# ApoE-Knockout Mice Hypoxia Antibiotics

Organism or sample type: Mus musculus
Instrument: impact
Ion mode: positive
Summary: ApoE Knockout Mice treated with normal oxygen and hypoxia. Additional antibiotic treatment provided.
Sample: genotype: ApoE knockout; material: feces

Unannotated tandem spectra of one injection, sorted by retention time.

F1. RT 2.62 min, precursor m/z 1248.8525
355.2631 | 22; 356.2659 | 15; 357.2697 | 4; 373.2739 | 54; 374.2774 | 45; 375.2791 | 13; 391.2836 | 7; 392.2877 | 5; 426.3212 | 33; 427.3242 | 24; 428.3270 | 8; 431.2770 | 100; 432.2800 | 24; 449.2855 | 11; 817.5789 | 6; 818.5837 | 18; 819.5862 | 12; 820.5890 | 5; 839.5619 | 27; 840.5651 | 15; 841.5681 | 5

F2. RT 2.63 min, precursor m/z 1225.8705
355.2650 | 69; 356.2676 | 17; 373.2755 | 100; 374.2783 | 44; 375.2804 | 4; 391.2847 | 10; 799.5700 | 8; 817.5816 | 30; 818.5847 | 16

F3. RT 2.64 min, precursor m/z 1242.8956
355.2637 | 30; 356.2675 | 8; 373.2749 | 100; 374.2776 | 20; 391.2841 | 10; 426.3218 | 77; 427.3242 | 17; 799.5696 | 5; 817.5811 | 36; 818.5836 | 17; 819.5873 | 5

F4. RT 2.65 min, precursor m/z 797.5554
245.1551 | 5; 337.2516 | 6; 353.2477 | 10; 355.2635 | 100; 356.2665 | 22; 371.2581 | 10; 373.2733 | 38; 374.2756 | 9; 389.2688 | 13

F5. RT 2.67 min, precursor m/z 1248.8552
355.2637 | 42; 356.2664 | 27; 357.2698 | 9; 373.2737 | 67; 374.2765 | 51; 375.2812 | 14; 391.2842 | 11; 392.2878 | 8; 426.3203 | 47; 427.3240 | 41; 428.3269 | 15; 429.2595 | 5; 431.2772 | 100; 432.2791 | 32; 449.2871 | 13; 801.5734 | 6; 817.5806 | 9; 818.5822 | 28; 819.5870 | 19; 820.5882 | 7; 839.5607 | 32; 840.5651 | 14

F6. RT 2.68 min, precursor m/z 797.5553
337.2513 | 6; 353.2475 | 11; 355.2632 | 100; 356.2668 | 19; 357.2725 | 5; 371.2570 | 10; 373.2738 | 45; 374.2773 | 10; 389.2675 | 12

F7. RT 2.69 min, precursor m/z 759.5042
107.0852 | 6; 123.0794 | 6; 213.1642 | 11; 223.1683 | 6; 247.1687 | 6; 253.2004 | 6; 261.1839 | 7; 301.1597 | 6; 301.2131 | 7; 305.2096 | 16; 319.1875 | 6; 333.2012 | 13; 337.2540 | 6; 351.2111 | 7; 353.2086 | 6; 355.2641 | 100; 356.2660 | 29; 373.2745 | 64; 374.2776 | 18; 375.2785 | 6; 426.3173 | 6; 431.2754 | 9

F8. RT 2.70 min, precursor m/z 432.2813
95.0606 | 10; 109.0992 | 12; 110.0754 | 13; 121.1042 | 12; 131.0848 | 14; 133.0999 | 11; 135.1202 | 11; 145.1050 | 18; 149.1280 | 9; 157.1024 | 12; 159.1182 | 17; 160.1234 | 14; 167.1440 | 11; 185.1331 | 16; 187.1469 | 15; 189.1646 | 9; 207.1410 | 11; 215.1392 | 13; 269.1990 | 11; 319.2255 | 10; 413.3031 | 12; 432.2780 | 100

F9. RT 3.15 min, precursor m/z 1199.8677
413.2644 | 8; 415.2819 | 100; 416.2856 | 31; 433.2917 | 18; 434.2946 | 4; 807.5695 | 5

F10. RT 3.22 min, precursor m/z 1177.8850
339.2688 | 7; 357.2806 | 100; 358.2832 | 36; 375.2902 | 22; 376.2933 | 5; 785.5911 | 17; 786.5938 | 8

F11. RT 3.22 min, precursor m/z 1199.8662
415.2823 | 100; 416.2854 | 23; 433.2924 | 23; 434.2956 | 5; 807.5737 | 15; 808.5762 | 7

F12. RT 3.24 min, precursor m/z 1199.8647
413.2656 | 6; 415.2822 | 100; 416.2849 | 27; 433.2919 | 24; 434.2953 | 7; 807.5717 | 15; 808.5754 | 8

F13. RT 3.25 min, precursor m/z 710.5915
282.2800 | 15; 300.2895 | 19; 301.2933 | 4; 318.3002 | 100; 319.3041 | 22

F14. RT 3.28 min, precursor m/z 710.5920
282.2797 | 13; 300.2898 | 24; 301.2914 | 4; 318.3001 | 100; 319.3036 | 18

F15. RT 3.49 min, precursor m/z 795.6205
104.1069 | 16; 184.0743 | 100; 185.0771 | 7; 282.2804 | 9; 478.3294 | 7; 496.3375 | 73; 497.3418 | 18; 498.3437 | 5

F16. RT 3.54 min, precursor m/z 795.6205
104.1073 | 27; 184.0742 | 70; 185.0774 | 5; 478.3269 | 8; 496.3394 | 100; 497.3412 | 25; 498.3467 | 6

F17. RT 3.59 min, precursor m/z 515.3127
86.0968 | 5; 104.1071 | 43; 146.9820 | 20; 313.2737 | 28; 415.2246 | 4; 459.2483 | 100; 460.2520 | 11

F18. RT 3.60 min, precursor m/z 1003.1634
104.1072 | 43; 184.0747 | 42; 459.2475 | 28; 460.2488 | 9; 478.3332 | 4; 496.3394 | 100; 497.3418 | 27; 498.3439 | 10; 510.3495 | 4; 518.3215 | 79; 519.3250 | 24; 520.3275 | 6; 991.6638 | 13; 992.6698 | 9

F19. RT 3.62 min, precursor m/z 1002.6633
86.0947 | 5; 104.1073 | 43; 184.0752 | 36; 459.2491 | 36; 460.2530 | 10; 478.3282 | 7; 496.3394 | 100; 497.3410 | 21; 498.3416 | 7; 504.3508 | 5; 510.3522 | 7; 518.3205 | 63; 519.3255 | 26; 520.3284 | 7; 522.3451 | 5; 754.9745 | 6; 991.6654 | 12; 992.6760 | 7; 993.6768 | 7

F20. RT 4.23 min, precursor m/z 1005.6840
104.1075 | 17; 184.0744 | 32; 506.3617 | 6; 524.3707 | 100; 525.3735 | 28; 526.3770 | 7; 546.3510 | 7

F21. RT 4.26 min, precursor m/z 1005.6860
104.1069 | 16; 184.0741 | 34; 487.2787 | 5; 506.3585 | 6; 524.3710 | 100; 525.3729 | 29; 526.3791 | 5; 546.3528 | 9

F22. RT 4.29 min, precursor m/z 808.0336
86.0976 | 5; 104.1074 | 73; 105.1110 | 9; 146.9788 | 8; 164.9800 | 5; 184.0722 | 20; 251.1212 | 4; 255.1614 | 4; 295.2282 | 5; 341.3044 | 10; 342.3105 | 7; 373.1864 | 5; 389.1764 | 4; 487.2800 | 100; 488.2832 | 34; 489.2920 | 9; 524.3801 | 8; 544.3265 | 5; 546.3511 | 88; 547.3554 | 37; 548.3693 | 10; 581.3315 | 5

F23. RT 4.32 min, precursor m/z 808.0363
104.1074 | 60; 105.1105 | 6; 135.1155 | 7; 146.9798 | 13; 184.0772 | 15; 198.0810 | 5; 300.2001 | 6; 310.3104 | 9; 339.2317 | 5; 341.3047 | 10; 458.1984 | 6; 487.1982 | 6; 487.2786 | 80; 488.2801 | 34; 543.3542 | 9; 546.2714 | 11; 546.3523 | 100; 547.3534 | 33; 548.3347 | 6; 548.3701 | 9; 594.6054 | 6; 806.0961 | 5

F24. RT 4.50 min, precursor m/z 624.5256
323.2558 | 71; 324.2595 | 17; 455.9863 | 5; 475.9920 | 4; 477.9883 | 7; 540.0064 | 17; 558.0144 | 7; 622.0291 | 100

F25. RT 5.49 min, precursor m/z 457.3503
85.0290 | 7; 105.0333 | 7; 137.1303 | 6; 146.1008 | 9; 149.0569 | 9; 154.1346 | 7; 159.1174 | 8; 160.0723 | 7; 173.1192 | 7; 179.0735 | 9; 179.1020 | 7; 181.0902 | 7; 187.1114 | 8; 200.1128 | 8; 216.0222 | 8; 242.0440 | 7; 256.1798 | 10; 310.3245 | 8; 323.1926 | 7; 373.1700 | 7; 439.4137 | 8; 457.3504 | 100

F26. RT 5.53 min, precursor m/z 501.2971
95.0891 | 3; 115.0782 | 3; 130.0506 | 4; 151.0571 | 3; 154.0158 | 3; 173.0667 | 3; 177.0318 | 3; 183.0678 | 4; 197.0772 | 7; 231.0992 | 3; 235.1386 | 3; 237.1184 | 3; 245.1051 | 3; 305.1646 | 3; 307.2449 | 3; 309.2693 | 3; 373.2144 | 3; 384.3047 | 3; 397.9662 | 3; 498.3911 | 3; 499.3434 | 4; 501.2972 | 100

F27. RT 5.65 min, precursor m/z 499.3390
69.0535 | 4; 86.0973 | 5; 116.9949 | 4; 120.0800 | 4; 121.1035 | 4; 125.0000 | 4; 125.0980 | 4; 140.0696 | 5; 146.1055 | 3; 149.0569 | 4; 155.0804 | 4; 184.0535 | 5; 184.0747 | 12; 185.0780 | 4; 218.0729 | 3; 229.1827 | 5; 240.0467 | 4; 265.0843 | 4; 307.2615 | 9; 483.3408 | 6; 497.3131 | 4; 499.3387 | 100

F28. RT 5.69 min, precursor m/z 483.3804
95.0767 | 4; 97.0950 | 4; 125.1314 | 4; 137.0616 | 5; 139.0182 | 3; 158.8577 | 4; 165.0913 | 11; 166.0974 | 5; 179.1089 | 4; 194.1340 | 3; 200.1428 | 4; 209.1264 | 4; 215.1801 | 3; 226.1210 | 4; 278.8469 | 4; 321.2744 | 17; 339.2721 | 4; 357.1367 | 4; 383.3369 | 4; 414.3112 | 3; 481.3563 | 5; 483.3799 | 100

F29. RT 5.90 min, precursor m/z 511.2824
109.1006 | 9; 111.1171 | 6; 126.0241 | 6; 142.9398 | 100; 160.9503 | 18; 165.0728 | 6; 165.0919 | 11; 177.1273 | 9; 179.1153 | 7; 201.1638 | 5; 205.1241 | 9; 236.2395 | 5; 254.2483 | 11; 331.2329 | 7; 369.3648 | 8; 427.3627 | 7; 467.3615 | 7

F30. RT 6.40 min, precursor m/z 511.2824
95.0874 | 17; 126.0307 | 12; 142.9402 | 100; 160.9582 | 9; 212.1296 | 9; 252.2744 | 11; 256.2631 | 7; 314.7389 | 9; 377.2404 | 13; 509.2642 | 9

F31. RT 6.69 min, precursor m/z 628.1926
167.0581 | 15; 223.0649 | 76; 224.0681 | 14; 225.0430 | 40; 226.0437 | 14; 267.0017 | 30; 267.9994 | 14; 281.0520 | 13; 285.0091 | 41; 287.0062 | 13; 297.0862 | 15; 299.0626 | 53; 300.0634 | 25; 331.1066 | 24; 341.0195 | 17; 343.0961 | 12; 355.0691 | 100; 356.0725 | 26; 357.0645 | 25; 359.0301 | 48; 371.1063 | 26; 429.0763 | 11

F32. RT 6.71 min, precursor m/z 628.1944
167.0579 | 27; 169.0364 | 17; 223.0638 | 46; 224.0670 | 20; 225.0444 | 41; 226.0432 | 18; 268.9745 | 13; 281.0500 | 18; 285.0088 | 31; 286.0045 | 15; 287.0074 | 14; 299.0619 | 61; 300.0574 | 16; 301.0628 | 26; 304.0146 | 13; 355.0715 | 100; 356.0710 | 35; 357.0656 | 18; 359.0282 | 30; 361.0321 | 28; 371.0988 | 36; 373.0775 | 20

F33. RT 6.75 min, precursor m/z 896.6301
180.1186 | 8; 264.2669 | 16; 265.2513 | 13; 272.2594 | 23; 282.2801 | 48; 283.2842 | 10; 300.2651 | 8; 300.2906 | 11; 318.2990 | 8; 468.4120 | 7; 518.4863 | 9; 536.5002 | 17; 537.4918 | 10; 554.5117 | 100; 555.3929 | 8; 555.5155 | 68; 556.4022 | 13; 556.5225 | 9; 572.5256 | 44; 573.4550 | 9; 573.5314 | 29; 574.5267 | 8

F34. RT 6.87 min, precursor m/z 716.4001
107.0835 | 5; 111.0461 | 13; 112.0489 | 5; 119.0854 | 100; 120.0898 | 11; 129.0533 | 5; 133.0657 | 11; 171.0166 | 5; 184.0732 | 15; 185.1002 | 6; 197.0343 | 7; 199.1138 | 7; 200.1134 | 4; 221.1028 | 6; 237.0967 | 6; 263.1164 | 8; 303.1797 | 20; 304.1823 | 5; 382.1956 | 4; 395.2085 | 5; 699.3718 | 6; 701.3724 | 5

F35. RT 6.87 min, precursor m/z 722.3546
119.0848 | 6; 119.1369 | 6; 121.0933 | 5; 159.0536 | 5; 163.1454 | 9; 184.0723 | 20; 199.1483 | 5; 205.1288 | 5; 216.1099 | 5; 216.1860 | 7; 295.1323 | 5; 296.2075 | 5; 306.1776 | 6; 314.2832 | 6; 325.2936 | 5; 335.2068 | 6; 483.1890 | 5; 540.5006 | 7; 543.4770 | 5; 667.4871 | 5; 719.5499 | 5; 722.3583 | 100

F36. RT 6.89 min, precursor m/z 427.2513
164.9870 | 26; 165.0901 | 54; 179.0025 | 31; 180.9835 | 18; 194.9966 | 28; 196.9785 | 18; 197.0125 | 54; 198.9914 | 28; 210.9935 | 16; 213.0073 | 54; 214.9873 | 42; 217.0024 | 38; 229.0018 | 59; 231.0166 | 39; 232.9968 | 100; 233.9978 | 17; 247.0122 | 93; 248.0144 | 28; 248.9958 | 19; 265.0753 | 47; 281.0692 | 19; 427.2519 | 57

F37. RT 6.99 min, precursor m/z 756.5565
117.0949 | 8; 125.0027 | 6; 126.0228 | 10; 133.0885 | 6; 146.9804 | 8; 148.0043 | 7; 184.0735 | 87; 185.0752 | 8; 189.1338 | 5; 189.1639 | 4; 235.1264 | 5; 278.9832 | 4; 319.2226 | 5; 337.2403 | 7; 338.1725 | 5; 373.7329 | 4; 415.2641 | 4; 480.2753 | 14; 481.2769 | 5; 727.1984 | 5; 752.2686 | 6; 756.5579 | 100

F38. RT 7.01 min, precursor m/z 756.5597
115.0729 | 4; 126.0230 | 7; 133.0847 | 5; 137.1299 | 4; 160.1217 | 4; 164.9973 | 4; 184.0736 | 74; 185.0789 | 9; 231.1705 | 4; 248.1103 | 4; 250.2529 | 4; 328.3249 | 5; 338.0150 | 4; 355.2609 | 7; 462.2740 | 6; 480.2747 | 4; 481.2586 | 4; 502.3190 | 5; 505.3389 | 4; 570.4618 | 5; 686.4215 | 4; 756.5570 | 100

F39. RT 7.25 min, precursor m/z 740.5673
126.0241 | 7; 129.0941 | 7; 145.1084 | 7; 146.9855 | 7; 172.1068 | 10; 184.0756 | 17; 191.1164 | 7; 209.0953 | 7; 218.1554 | 7; 249.1813 | 10; 294.3054 | 7; 357.2799 | 7; 358.1876 | 7; 480.2962 | 7; 529.3414 | 7; 578.5146 | 9; 612.4271 | 7; 691.4765 | 7; 718.4669 | 7; 738.5151 | 13; 738.5345 | 15; 740.5649 | 100

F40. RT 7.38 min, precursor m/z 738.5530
97.0656 | 4; 100.0826 | 6; 123.1147 | 4; 131.0882 | 5; 157.1006 | 4; 184.0703 | 4; 189.1663 | 4; 200.1484 | 5; 319.3109 | 4; 389.1883 | 4; 397.3747 | 4; 403.7394 | 4; 431.2290 | 3; 484.3238 | 5; 617.3052 | 4; 678.4883 | 5; 693.4515 | 4; 721.4158 | 4; 735.4955 | 3; 736.4528 | 3; 736.9885 | 5; 738.5471 | 100

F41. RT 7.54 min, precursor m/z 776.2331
167.0549 | 31; 223.0647 | 37; 224.0625 | 11; 225.0410 | 16; 239.0970 | 11; 268.9728 | 12; 281.0503 | 11; 285.0112 | 28; 297.0815 | 17; 299.0615 | 83; 300.0619 | 22; 301.0570 | 15; 304.0235 | 10; 355.0710 | 100; 356.0693 | 33; 357.0658 | 23; 359.0294 | 39; 360.0292 | 19; 371.1004 | 28; 373.0869 | 19; 374.0825 | 12; 429.0830 | 24

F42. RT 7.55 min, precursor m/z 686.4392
115.0751 | 16; 117.0876 | 15; 120.9621 | 16; 163.1532 | 15; 164.0067 | 16; 223.0711 | 16; 261.1118 | 19; 264.2716 | 17; 300.2071 | 16; 301.1222 | 15; 309.3535 | 14; 311.2197 | 16; 313.2500 | 15; 313.2839 | 17; 414.3802 | 14; 496.3352 | 17; 524.4629 | 12; 550.4832 | 16; 555.3841 | 15; 560.4878 | 23; 667.9586 | 14; 686.4340 | 100

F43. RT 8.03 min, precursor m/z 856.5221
200.9534 | 7; 207.0099 | 7; 208.0004 | 7; 226.9514 | 26; 251.0530 | 7; 253.8869 | 9; 268.9863 | 7; 286.9919 | 80; 294.9326 | 8; 304.9992 | 25; 305.0291 | 8; 320.8555 | 8; 348.3031 | 9; 370.1000 | 8; 422.2446 | 8; 425.8697 | 8; 452.9069 | 8; 515.8619 | 8; 667.4130 | 8; 676.4595 | 7; 757.7021 | 7; 856.5230 | 100
